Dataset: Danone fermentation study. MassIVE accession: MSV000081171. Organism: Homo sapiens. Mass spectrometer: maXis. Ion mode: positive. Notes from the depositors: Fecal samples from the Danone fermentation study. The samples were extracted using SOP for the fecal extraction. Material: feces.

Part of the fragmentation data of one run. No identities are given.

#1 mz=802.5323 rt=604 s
81.0314 14
87.0431 12
101.0706 10
157.1230 9
175.1352 7
200.1255 7
215.1485 7
233.1782 5
260.1487 6
271.1606 5
287.1894 9
305.8745 7
353.9010 5
368.2585 6
374.2596 6
493.2983 6
525.8563 6
620.6018 5
743.4926 7
777.7733 6
783.5445 7
783.8757 16
798.6678 5
798.9067 11
799.5536 14
799.6182 13
800.0454 8
800.5540 39
800.6071 13
800.8878 37
801.0264 9
802.5416 100

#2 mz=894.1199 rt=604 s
82.0347 5
87.0435 6
131.0328 6
151.1131 5
157.1213 10
163.1463 5
215.1457 6
215.1712 7
230.1428 6
273.1776 6
321.1299 5
328.2014 8
333.2281 5
337.1042 8
570.4043 9
576.7872 6
609.3593 7
615.4142 9
657.5212 7
658.3988 6
668.1133 7
727.4709 7
783.5415 9
801.7951 7
807.0541 6
842.2487 5
842.9396 6
861.2888 10
890.2617 9
890.6780 9
890.7922 6
891.0460 6
891.1440 26
891.6445 17
892.1472 15
894.1196 100

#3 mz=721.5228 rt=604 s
139.0699 11
273.0245 14
295.1208 13
337.1174 12
370.2495 12
416.1947 12
425.2067 13
447.2844 14
481.6961 13
517.4598 13
538.3051 13
563.3760 21
575.4478 12
610.4118 17
663.4456 17
667.4537 78
667.7936 84
668.1251 76
668.4598 17
680.7037 13
685.4385 36
718.5231 23
719.2926 14
719.4963 41
719.5906 12
720.0140 14
721.5241 100

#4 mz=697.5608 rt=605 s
87.0443 5
145.0869 4
175.1361 3
200.1223 3
244.1549 4
273.1940 3
292.2501 3
293.7206 4
337.1087 3
355.0871 3
365.1382 4
383.2198 3
386.2324 3
387.2322 6
417.2015 3
470.1807 3
526.4454 3
604.0120 4
635.5338 4
651.6984 5
693.1468 3
694.6160 3
695.5143 13
695.9673 11
697.5611 100

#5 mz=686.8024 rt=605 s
87.0444 8
101.0695 26
117.0900 19
149.1309 11
157.1232 12
163.1402 9
179.1133 8
186.1246 14
233.1751 15
245.1633 8
255.2296 22
295.2616 8
313.2210 10
331.2133 12
337.1127 9
351.2161 9
375.1964 9
389.2496 10
403.2491 17
516.3290 10
554.6028 9
667.4494 28
667.7955 24
682.0750 9
683.5267 45
683.6377 8
683.9408 12
684.5269 14
684.5691 14
686.8082 100

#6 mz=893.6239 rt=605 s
87.0444 7
97.0683 5
157.1178 9
215.1642 5
216.1460 4
223.1412 5
233.1771 8
235.1618 4
264.1588 5
279.1697 5
303.0302 5
311.2216 5
330.2125 8
383.0151 6
389.2585 7
403.7738 4
429.2840 8
454.9722 5
473.2993 4
494.1903 5
581.3738 7
611.3829 5
667.8835 5
669.5116 4
727.5173 7
816.0705 6
821.6067 4
889.6464 6
889.7147 5
890.5991 5
890.7021 5
890.9368 8
891.1637 22
891.6314 16
893.6210 100

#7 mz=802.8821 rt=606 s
87.0447 35
99.0788 8
101.0982 10
110.9937 7
115.0734 9
186.1232 11
200.1232 20
222.8760 9
229.1390 8
257.1643 7
258.1705 9
296.1944 10
359.9388 7
389.2811 8
409.2662 12
417.2433 12
429.2671 12
667.7739 15
742.9954 8
745.1642 8
783.5530 9
783.8865 10
799.5903 18
799.6196 19
800.2491 11
800.4863 9
800.5634 55
800.8842 37
801.2260 40
802.8804 100

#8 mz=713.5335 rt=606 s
116.0879 4
151.1051 5
243.0145 5
300.0657 5
318.1908 5
329.1828 4
349.2144 6
365.1474 5
379.7194 5
399.1844 5
399.2332 4
399.3562 5
401.2334 100
402.2352 18
429.2678 5
445.2834 5
455.3275 6
465.2511 5
532.3436 4
573.4705 5
603.4006 5
648.5350 4
680.4509 7
680.5533 5
691.0599 4
709.5948 6
710.4473 7
710.5916 11
710.7428 5
710.8224 13
711.1434 9
711.4299 11
711.5006 17
711.5681 20
711.6924 5
713.5330 88

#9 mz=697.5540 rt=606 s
133.0847 6
167.1563 6
200.1260 4
233.1791 4
240.2792 4
282.1958 5
296.1901 5
319.2124 4
409.2470 5
411.2559 5
499.0778 5
529.4101 4
635.4985 7
667.8041 4
675.9571 4
676.9478 4
680.5505 4
694.4741 4
694.5458 8
695.4811 5
695.5261 16
697.5604 100

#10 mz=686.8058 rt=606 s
89.0598 8
99.0810 8
117.0916 12
158.1248 6
175.1331 8
247.8227 8
337.1079 9
375.9485 6
535.3777 6
666.7642 9
667.4722 10
667.8000 22
668.1204 26
675.4651 7
683.4352 12
683.5225 12
683.8954 7
684.4727 14
685.1415 18
686.8032 100

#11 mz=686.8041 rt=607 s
81.0297 5
115.0742 11
117.0932 9
157.1214 6
267.1758 5
305.8670 7
325.2144 15
389.2488 8
401.2545 5
424.2732 5
436.7505 5
563.4152 7
574.8998 6
667.1057 6
667.4619 7
667.7954 9
668.1190 19
679.4775 7
683.4325 8
683.5127 11
683.6337 6
684.4823 10
684.8130 9
685.1395 7
686.8038 100

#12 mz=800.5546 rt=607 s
87.0436 97
99.0799 23
157.1246 43
217.0275 24
255.1629 36
258.1647 61
287.6869 22
345.2060 30
359.2127 21
438.8105 22
485.2827 32
515.3771 26
641.4281 22
699.4811 21
739.5460 26
748.5155 25
796.5403 22
796.6024 27
796.9210 24
797.5428 74
797.5941 100
798.6128 27
798.8686 30
800.5504 71
